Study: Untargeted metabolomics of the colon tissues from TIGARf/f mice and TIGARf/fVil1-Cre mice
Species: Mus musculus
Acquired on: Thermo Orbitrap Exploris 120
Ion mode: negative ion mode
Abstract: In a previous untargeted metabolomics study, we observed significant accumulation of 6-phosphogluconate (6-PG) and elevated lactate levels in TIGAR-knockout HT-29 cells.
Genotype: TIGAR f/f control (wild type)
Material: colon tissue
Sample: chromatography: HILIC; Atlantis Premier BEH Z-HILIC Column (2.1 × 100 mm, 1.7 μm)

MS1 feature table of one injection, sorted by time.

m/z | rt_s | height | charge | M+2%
89.0244 | 334 | 2.2e6 | - | -
195.9921 | 334 | 6.9e5 | - | -
210.0078 | 334 | 5.4e5 | - | -
648.0958 | 334 | 4.9e5 | - | -
179.8921 | 334 | 4.6e5 | - | -
282.0384 | 334 | 3.8e5 | - | -
399.9738 | 334 | 5.6e5 | - | -
87.0087 | 334 | 6.8e5 | - | -
199.0013 | 334 | 4.9e5 | - | -
111.0088 | 334 | 3.6e6 | 1 | -
83.0251 | 334 | 7.1e5 | - | -
186.0408 | 334 | 6.3e5 | - | -
173.0091 | 334 | 5.8e5 | - | -
113.0244 | 334 | 5.2e5 | - | -
574.1941 | 334 | 3.5e5 | 2 | -
87.0451 | 335 | 3.6e6 | - | -
133.0143 | 335 | 2.1e6 | 1 | -
194.9058 | 335 | 4.7e5 | - | -
141.0170 | 335 | 1.6e6 | - | -
128.0354 | 335 | 7.3e5 | - | -
103.0401 | 335 | 4.9e5 | - | -
174.0408 | 335 | 1.0e6 | 1 | -
274.1045 | 335 | 8.2e5 | - | -
113.0244 | 335 | 8.0e5 | 1 | -
530.0680 | 335 | 3.9e5 | - | -
313.0443 | 335 | 3.8e5 | - | -
156.0302 | 335 | 3.4e5 | - | -
89.0244 | 336 | 2.6e6 | - | -
239.9618 | 336 | 1.7e6 | - | -
481.0499 | 336 | 1.1e6 | 1 | -
251.0036 | 336 | 5.9e5 | - | -
136.0074 | 336 | 1.9e6 | - | -
459.0307 | 336 | 9.1e5 | 1 | -
85.0295 | 336 | 1.6e6 | 1 | -
141.0171 | 336 | 1.4e6 | - | -
101.0244 | 336 | 1.1e6 | - | -
328.9372 | 336 | 1.0e6 | 1 | -
367.0684 | 336 | 9.5e5 | - | -
103.0401 | 336 | 9.0e5 | - | -
152.0023 | 336 | 7.9e5 | - | -
184.9548 | 336 | 3.4e5 | - | -
239.9618 | 337 | 2.3e6 | - | -
303.0529 | 337 | 1.8e6 | 1 | -
302.0568 | 337 | 4.3e5 | - | -
349.0578 | 337 | 4.2e5 | 1 | -
362.0407 | 337 | 3.0e6 | - | -
124.0074 | 337 | 2.9e6 | - | -
136.0074 | 337 | 2.2e6 | - | -
291.0529 | 337 | 8.8e5 | - | -
319.0478 | 337 | 6.4e5 | - | -
154.0180 | 337 | 5.9e5 | - | -
255.9357 | 337 | 3.8e5 | - | -
437.0334 | 337 | 2.1e6 | 1 | -
382.5498 | 337 | 1.7e6 | 1 | -
306.9400 | 337 | 1.2e6 | 1 | -
195.9921 | 337 | 1.1e6 | - | -
211.0013 | 337 | 8.4e5 | - | -
116.9286 | 337 | 7.8e5 | - | -
323.1461 | 337 | 6.1e5 | - | -
217.9798 | 337 | 6.1e5 | - | -
383.0516 | 337 | 3.7e5 | 2 | -
243.0986 | 337 | 3.4e5 | - | -
117.0194 | 337 | 1.5e6 | - | -
152.0023 | 337 | 1.2e6 | - | -
172.9547 | 337 | 8.3e5 | - | -
456.9923 | 337 | 6.4e5 | - | -
71.0139 | 337 | 6.3e5 | - | -
144.9235 | 337 | 3.8e5 | - | -
124.0074 | 338 | 2.3e6 | - | -
112.0517 | 338 | 1.3e6 | - | -
429.0578 | 338 | 6.8e5 | 1 | -
349.0215 | 338 | 5.6e5 | - | -
473.0310 | 338 | 5.1e5 | - | -
445.0192 | 338 | 5.1e5 | - | -
351.0371 | 338 | 3.4e6 | 1 | -
379.0321 | 338 | 3.1e6 | 1 | -
307.0478 | 338 | 2.7e6 | 1 | -
409.0426 | 338 | 9.5e5 | 1 | -
350.0407 | 338 | 8.8e5 | 1 | 46
279.0526 | 338 | 8.5e5 | - | -
406.0305 | 338 | 7.4e5 | - | -
378.0356 | 338 | 7.4e5 | - | -
306.0515 | 338 | 6.5e5 | - | -
325.0307 | 338 | 5.2e5 | - | -
408.0462 | 338 | 3.4e5 | - | -
407.0271 | 338 | 3.3e6 | 1 | -
425.0374 | 338 | 2.5e6 | 1 | 4
473.0465 | 338 | 2.2e6 | 1 | -
196.8949 | 338 | 2.1e6 | - | -
569.0799 | 338 | 1.4e6 | 1 | -
136.0074 | 338 | 1.3e6 | - | -
254.9912 | 338 | 1.2e6 | 1 | -
438.9814 | 338 | 9.1e5 | - | -
243.0174 | 338 | 6.6e5 | - | -
424.0410 | 338 | 6.6e5 | - | -
479.9483 | 338 | 5.1e5 | - | -
568.0840 | 338 | 4.2e5 | - | -
314.0188 | 338 | 7.4e5 | - | -
312.9775 | 338 | 6.0e5 | - | -
544.0838 | 338 | 4.5e5 | - | -
